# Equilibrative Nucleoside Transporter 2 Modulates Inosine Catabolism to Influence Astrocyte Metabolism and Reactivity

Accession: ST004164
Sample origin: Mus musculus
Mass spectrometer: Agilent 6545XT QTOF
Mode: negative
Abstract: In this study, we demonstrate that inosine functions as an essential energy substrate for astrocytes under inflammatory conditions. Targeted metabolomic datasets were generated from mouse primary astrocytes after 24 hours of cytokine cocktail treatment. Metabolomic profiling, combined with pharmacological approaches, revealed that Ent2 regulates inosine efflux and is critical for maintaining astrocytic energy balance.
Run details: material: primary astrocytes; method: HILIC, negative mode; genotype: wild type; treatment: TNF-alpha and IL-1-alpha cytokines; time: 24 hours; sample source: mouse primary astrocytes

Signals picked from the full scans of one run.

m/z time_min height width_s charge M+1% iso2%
165.0 1.85 4.8e2 15 - - -
137.0 1.87 3.0e3 6 - - -
198.0 1.89 9.3e3 3 1 7 28
94.9 1.89 1.2e3 3 - - -
135.0 1.89 1.1e3 2 - - -
134.0 1.89 1.1e3 2 - - -
134.9 1.89 7.6e2 2 - - -
237.0 1.89 7.3e2 2 - - -
258.9 1.90 3.6e3 2 - - -
166.0 1.90 9.1e2 2 - - -
257.9 1.90 7.0e2 4 - - -
146.0 1.90 6.1e2 3 - - -
181.0 1.90 6.0e2 6 - - -
232.9 1.90 4.1e2 2 - - -
234.0 1.90 7.3e2 2 - - -
199.0 1.91 1.5e3 2 - - -
97.0 1.92 1.5e3 11 - - -
199.0 2.08 8.1e2 3 - - -
258.9 2.11 4.3e3 5 1 14 7
257.9 2.11 8.3e2 5 - - -
232.9 2.11 5.5e2 6 - - -
128.9 2.11 4.5e2 2 - - -
203.0 2.11 4.4e2 2 - - -
85.0 2.12 3.1e3 14 - - -
92.9 2.12 1.8e3 10 - - -
146.0 2.12 1.3e3 4 - - -
227.1 2.12 5.8e2 2 - - -
130.9 2.12 5.4e2 2 - - -
98.9 2.13 1.8e5 35 1 0 23
83.0 2.13 1.1e4 8 - - -
94.9 2.13 1.0e3 9 - - -
67.0 2.15 5.1e2 22 - - -
157.0 2.16 7.4e2 6 - - -
162.8 2.16 4.9e2 9 - - -
160.8 2.20 5.0e2 9 - - -
219.0 2.20 4.0e2 4 - - -
164.1 2.21 6.7e2 5 - - -
114.0 2.24 1.1e3 4 - - -
187.0 2.25 2.1e4 4 1 5 -
115.0 2.25 4.2e3 4 - - -
